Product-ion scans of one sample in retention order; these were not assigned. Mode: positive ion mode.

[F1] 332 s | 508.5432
109.099/14
110.072/14
112.081/11
116.068/9
122.058/13
129.102/15
130.086/15
136.073/10
140.145/9
160.118/9
171.063/9
171.120/12
173.005/13
188.069/11
231.093/10
240.140/9
252.232/9
256.261/16
284.922/9
297.147/9
302.147/11
314.094/12
321.201/9
335.148/11
337.269/12
339.313/12
360.680/11
365.300/10
395.405/12
397.199/9
409.162/17
426.060/13
428.719/9
447.038/10
467.346/10
508.546/100

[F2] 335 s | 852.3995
120.080/4
129.103/4
173.112/4
204.085/5
215.136/4
218.925/4
234.192/4
239.110/4
243.122/4
244.090/4
251.156/4
266.165/4
277.157/4
281.116/4
298.190/5
337.207/4
339.284/4
354.163/4
363.445/5
365.175/5
370.084/5
375.188/4
389.296/4
420.227/4
435.326/4
437.192/100
438.195/32
439.200/13
440.915/5
453.165/6
488.210/6
542.360/4
571.300/4
619.278/4
641.417/5
807.985/5

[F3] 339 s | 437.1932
95.085/9
110.076/12
129.101/10
136.076/12
155.115/9
158.095/9
161.131/9
164.928/12
197.136/10
208.149/11
209.094/15
213.085/9
215.130/20
220.150/12
222.125/12
241.102/12
246.831/14
257.130/14
266.951/14
273.220/14
280.167/9
283.177/12
285.140/12
287.148/10
303.119/10
310.013/13
311.324/12
313.115/12
334.162/13
338.000/9
349.212/11
351.046/11
366.232/9
388.131/10
428.230/12
437.192/100

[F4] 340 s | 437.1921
109.102/6
121.103/7
123.042/5
127.083/5
136.930/6
137.079/5
139.111/6
149.135/5
156.047/6
161.101/9
169.046/5
171.081/5
183.164/5
210.972/5
215.004/7
241.111/5
243.159/5
261.075/6
298.801/5
303.118/13
304.124/10
311.075/5
312.191/5
316.052/7
319.102/5
320.115/6
320.987/6
337.090/5
340.988/7
349.221/4
364.271/6
397.437/5
402.219/5
412.126/5
435.330/5
437.191/100

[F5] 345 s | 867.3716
104.111/14
106.053/12
136.078/10
159.096/12
201.122/12
233.151/10
243.145/14
246.104/13
262.123/12
284.875/11
288.125/14
324.795/10
341.179/11
341.293/13
368.842/10
411.965/15
430.223/13
437.184/18
453.167/100
454.164/52
455.171/23
456.185/17
458.254/11
507.275/10
510.985/11
519.305/12
521.522/11
553.289/12
572.255/11
587.256/11
637.345/10
728.308/12
737.348/11
753.326/11
767.066/10
821.412/13

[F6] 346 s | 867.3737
104.058/8
185.169/11
217.121/8
221.125/9
230.145/8
249.157/10
251.166/9
267.155/9
269.102/8
271.134/9
293.118/11
294.241/9
295.101/9
302.122/10
337.269/10
340.280/9
342.201/8
344.164/9
371.179/9
378.766/9
404.111/9
437.191/25
439.809/9
453.167/100
454.173/15
455.173/18
456.180/9
497.273/10
518.087/9
595.182/9
595.789/9
604.535/11
605.591/10
606.849/9
654.186/9
757.018/13

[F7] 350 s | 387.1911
101.060/10
113.076/10
116.070/10
119.088/11
120.079/11
128.146/10
129.108/13
133.066/19
136.935/12
147.115/14
154.951/14
175.016/100
176.022/21
178.019/11
180.073/14
180.105/11
186.163/11
193.025/13
195.132/12
197.092/11
223.098/11
227.044/21
228.045/11
231.077/21
243.131/11
254.022/10
275.067/22
275.149/10
278.894/9
289.115/10
313.203/10
331.126/14
332.136/15
335.370/10
337.324/11
340.753/10

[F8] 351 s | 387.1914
98.987/4
101.061/4
110.068/4
129.102/6
133.061/16
147.113/7
157.074/4
157.114/4
161.134/6
166.094/4
175.015/100
176.019/9
181.021/7
193.024/10
196.111/4
211.134/4
225.134/4
227.045/11
229.048/5
231.077/18
232.085/6
233.114/6
245.110/4
263.129/4
275.067/17
276.074/4
278.155/6
279.698/6
313.127/5
324.330/5
331.130/22
332.138/7
341.323/5
349.016/4
353.214/5
369.354/4

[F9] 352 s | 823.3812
120.077/5
136.073/5
145.049/5
173.125/5
213.158/4
216.090/4
230.088/6
233.238/7
239.094/6
243.131/5
256.114/4
264.262/4
293.117/4
313.193/5
340.295/6
362.229/5
387.204/5
409.172/12
416.213/5
437.192/100
437.244/15
437.282/13
438.201/29
439.199/9
454.165/7
473.165/4
483.246/4
484.258/4
507.240/4
521.028/5
538.169/5
600.193/4
639.188/4
684.836/7
685.236/5
766.120/4

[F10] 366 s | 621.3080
88.089/17
102.068/20
104.109/16
112.085/15
119.086/17
121.097/14
132.111/18
136.073/26
152.087/14
161.096/16
170.120/24
173.091/15
182.090/18
189.073/20
201.125/20
207.118/16
249.158/42
259.254/17
269.281/17
277.152/39
287.234/20
335.228/18
347.231/23
361.273/100
362.277/36
363.279/18
370.226/15
403.108/15
437.189/27
527.336/15
540.019/15
543.337/15
549.074/16
562.248/16
585.248/15
589.377/17

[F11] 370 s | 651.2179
102.046/8
119.081/7
120.084/10
136.076/9
137.086/9
155.117/8
213.128/8
215.104/8
215.139/8
217.135/7
231.081/8
237.115/9
246.144/8
264.267/7
277.177/8
287.316/10
308.332/9
313.274/8
330.180/8
337.104/100
337.225/12
338.106/47
339.110/14
339.302/7
348.184/7
365.139/8
367.035/8
371.271/7
390.167/8
413.686/8
437.188/15
445.232/9
456.710/11
481.879/7
502.344/7
525.266/8

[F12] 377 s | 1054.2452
104.105/6
221.089/7
261.117/9
269.118/7
283.216/9
341.176/7
342.146/6
358.171/100
359.175/33
360.170/7
437.195/10
440.238/8
453.162/7
471.260/28
472.251/9
474.264/6
478.290/7
496.333/14
502.296/15
504.307/7
518.336/11
520.347/16
521.354/7
524.279/11
526.286/6
528.327/8
530.193/7
533.314/9
539.267/7
542.328/7
542.373/7
566.321/14
571.366/7
643.266/6
724.520/8
963.202/7

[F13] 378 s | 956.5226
105.028/4
184.070/6
185.082/6
272.156/6
300.291/6
322.253/5
325.182/5
337.271/5
339.292/5
364.184/6
387.153/4
420.213/4
438.289/6
459.264/4
462.289/5
477.187/5
478.290/9
480.314/6
483.251/9
485.259/5
496.339/8
497.345/5
520.348/14
521.344/10
542.320/100
543.324/31
543.408/4
544.330/29
545.262/5
545.338/6
546.281/5
569.828/4
573.283/5
686.272/5
769.480/4
919.849/6

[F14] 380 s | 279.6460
90.897/11
97.104/15
104.108/21
106.053/11
112.993/29
119.018/10
123.116/10
124.999/42
130.999/14
133.064/15
136.929/19
150.026/17
150.049/12
162.949/17
165.033/10
166.061/19
180.954/12
181.023/41
184.072/100
185.075/10
192.954/18
198.966/32
208.001/14
210.964/19
212.983/10
224.103/16
228.973/23
240.098/76
241.098/12
242.061/10
250.109/11
252.263/19
259.121/10
264.248/10
264.268/18

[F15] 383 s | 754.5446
101.068/14
104.110/24
130.063/13
145.044/12
146.975/25
177.105/14
184.071/100
185.171/13
202.164/18
223.137/13
229.148/14
240.226/15
246.142/15
270.173/13
284.097/13
307.294/32
358.207/12
361.270/52
362.283/19
363.290/13
376.660/17
378.225/12
382.274/24
392.296/19
393.312/14
437.197/25
453.323/15
454.301/16
466.345/14
483.941/13
496.362/21
524.273/18
608.418/15
638.394/13
648.682/13
754.542/52

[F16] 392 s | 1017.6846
98.983/5
104.106/10
150.057/5
184.071/37
263.103/4
339.284/5
365.266/6
366.137/5
438.318/5
459.270/6
478.325/4
482.364/5
495.334/4
495.989/6
496.338/100
496.583/4
497.342/29
498.350/8
506.287/4
511.295/5
518.319/5
520.325/4
522.355/21
523.360/4
524.299/4
544.339/7
546.280/9
568.329/5
602.294/5
755.313/4
792.350/5
908.543/4
932.038/4
1000.518/5
1008.551/5
1017.687/10

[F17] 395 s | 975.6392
104.106/12
116.072/3
120.085/4
124.123/4
168.060/4
184.074/4
308.095/4
325.114/3
478.336/5
479.332/4
482.316/5
482.372/3
486.244/3
496.339/100
497.341/27
498.345/7
534.283/3
544.326/6
545.342/3
568.319/4
609.354/3
617.088/4
632.638/3
633.644/5
794.684/3
796.697/4
957.725/4

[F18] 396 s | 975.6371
104.108/13
120.077/11
133.087/5
184.072/12
186.092/5
191.118/5
205.094/6
280.260/4
299.100/5
329.152/5
364.260/4
478.329/7
480.307/6
482.361/4
483.915/4
496.340/100
497.344/28
497.418/5
498.338/5
499.364/5
501.236/5
502.286/5
515.087/5
518.320/13
519.348/7
522.354/6
544.332/9
546.356/5
629.316/5
632.622/5
633.607/4
634.643/5
634.863/5
789.861/5
872.507/5
916.475/5

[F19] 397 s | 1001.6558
104.106/17
105.109/7
184.075/9
185.079/10
186.092/8
203.095/7
217.117/7
292.097/7
340.295/7
365.165/9
366.141/7
459.255/8
480.301/21
481.311/7
482.354/11
489.164/8
496.336/35
504.329/7
505.352/7
506.273/7
510.351/15
518.326/39
519.328/9
522.357/100
523.357/43
523.508/10
524.291/7
524.363/10
525.358/7
527.582/7
536.279/7
544.332/20
546.353/8
551.803/7
659.291/7
904.563/9

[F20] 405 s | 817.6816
104.109/6
126.052/3
138.051/3
142.027/3
155.075/4
168.074/4
181.061/3
184.072/100
185.077/10
201.120/3
250.140/4
301.263/4
347.254/3
423.144/3
440.205/3
485.254/9
504.332/3
521.014/3
522.363/5
544.339/25
545.359/11
547.333/3
570.357/3
610.902/3
629.554/10
630.561/4
630.620/3
631.554/4
634.586/4
676.641/4
799.648/6
815.516/5

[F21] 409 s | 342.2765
91.060/11
98.058/11
105.034/47
106.039/9
112.075/11
129.049/11
135.045/11
136.073/10
151.074/11
157.102/9
159.115/10
163.074/100
164.079/27
173.136/10
175.148/12
184.073/22
185.131/10
205.197/9
207.103/13
220.183/9
230.160/11
238.956/12
256.219/15
262.252/10
263.148/12
267.204/10
281.153/11
281.273/9
286.310/31
297.116/11
299.153/9
304.248/15
320.140/10
328.240/9
335.003/11
336.011/10

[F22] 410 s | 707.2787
104.107/6
124.997/12
172.115/3
183.110/3
184.072/100
185.074/12
245.063/3
248.241/4
282.284/4
365.131/22
366.141/12
367.132/5
420.241/3
464.321/5
474.334/3

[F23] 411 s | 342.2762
91.058/11
102.053/11
105.034/36
106.038/14
107.052/15
111.115/12
121.105/12
125.001/11
135.041/10
136.925/10
145.092/12
151.115/11
154.939/10
163.074/100
166.084/12
171.115/11
184.071/43
186.133/10
207.104/12
240.228/20
261.033/12
263.261/12
265.200/14
266.314/11
276.228/11
277.219/11
282.180/10
285.019/13
286.114/11
286.309/19
290.021/12
297.112/11
297.294/12
299.158/12
303.220/12
317.004/14

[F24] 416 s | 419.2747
95.083/11
98.984/11
120.081/19
133.032/14
135.092/11
136.928/11
137.044/13
146.982/13
149.024/31
149.133/12
154.998/12
156.069/10
162.945/11
163.014/11
167.118/14
170.935/12
172.107/12
184.073/24
211.070/13
217.082/11
221.190/11
227.133/12
240.128/10
241.161/13
255.110/11
264.272/11
270.849/12
285.107/12
293.129/14
301.211/12
319.206/10
331.214/19
340.255/16
390.159/10
400.288/15
419.276/100

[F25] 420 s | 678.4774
125.000/5
131.071/9
133.085/21
135.097/4
138.049/3
147.079/3
149.096/5
165.091/6
177.110/10
184.072/100
185.076/6
186.078/5
191.104/6
209.123/4
210.118/7
219.117/6
221.138/7
247.206/11
255.157/5
264.261/5
273.220/10
289.251/4
291.231/22
292.232/7
293.234/3
309.194/4
315.187/4
327.196/4
335.256/3
336.254/4
374.656/4
401.232/3
403.228/3
403.286/5
422.318/3
662.455/4

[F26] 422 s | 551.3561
89.060/3
105.114/4
111.044/2
111.115/3
124.999/5
149.022/3
157.116/3
166.063/3
172.099/3
180.951/3
183.816/2
184.072/80
185.078/8
252.143/3
270.315/11
271.121/3
271.321/4
273.170/3
275.200/3
301.137/3
302.142/3
367.322/9
369.759/3
386.199/2
462.286/3
480.257/2
504.265/3
551.354/100

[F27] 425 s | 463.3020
124.087/2
129.104/2
130.099/2
142.025/2
142.058/3
153.044/2
155.010/3
156.076/4
156.134/2
167.074/2
171.063/4
186.054/3
186.089/2
198.053/3
208.123/3
210.963/2
212.949/2
213.152/2
215.082/3
243.125/3
248.200/2
293.168/2
294.313/39
294.804/2
295.312/4
298.993/3
312.323/14
320.144/3
320.229/2
337.158/3
343.261/3
380.160/3
381.106/2
392.301/3
412.167/2
463.302/100

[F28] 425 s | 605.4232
109.098/8
119.082/8
123.124/6
129.108/7
133.088/13
135.089/8
155.008/8
163.143/7
184.068/6
184.096/9
210.124/7
212.108/9
217.079/6
220.015/8
263.170/6
265.248/7
267.147/7
270.327/9
282.307/7
283.103/7
292.195/7
301.142/7
321.163/7
341.289/8
344.215/11
345.278/6
350.089/7
369.136/8
370.256/8
384.743/7
419.176/7
447.281/8
466.293/7
475.230/7
523.321/6
605.422/100

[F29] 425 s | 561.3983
97.070/4
123.115/3
133.084/7
134.999/3
135.094/4
136.073/3
140.086/4
162.999/4
177.121/4
181.058/3
184.072/14
211.209/5
243.258/5
264.274/5
265.175/7
270.313/3
271.140/4
277.147/4
285.227/4
286.313/4
287.798/4
316.986/3
317.170/3
319.219/4
344.953/4
349.170/4
382.302/4
384.268/3
408.940/4
420.498/4
442.489/4
478.222/4
495.236/3
521.263/4
551.849/5
561.397/100

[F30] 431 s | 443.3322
119.092/9
123.119/8
125.003/7
131.047/10
136.930/8
155.006/8
162.946/9
169.157/10
184.077/12
192.955/9
198.972/14
210.078/9
213.080/9
222.004/8
240.100/8
244.146/13
251.850/9
252.153/9
258.033/10
264.270/15
267.179/10
270.313/10
283.234/9
289.196/8
301.953/9
310.308/13
313.214/7
317.227/10
331.223/9
338.212/7
343.213/8
373.327/7
400.236/9
413.807/10
422.359/9
443.333/100

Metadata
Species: Homo sapiens
Acquired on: maXis
This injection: treatment: uncultured sputum; clinical group: cystic fibrosis; material: cystic fibrosis sputum
Study: WinCF pH Experiment Dec 2015
Accession: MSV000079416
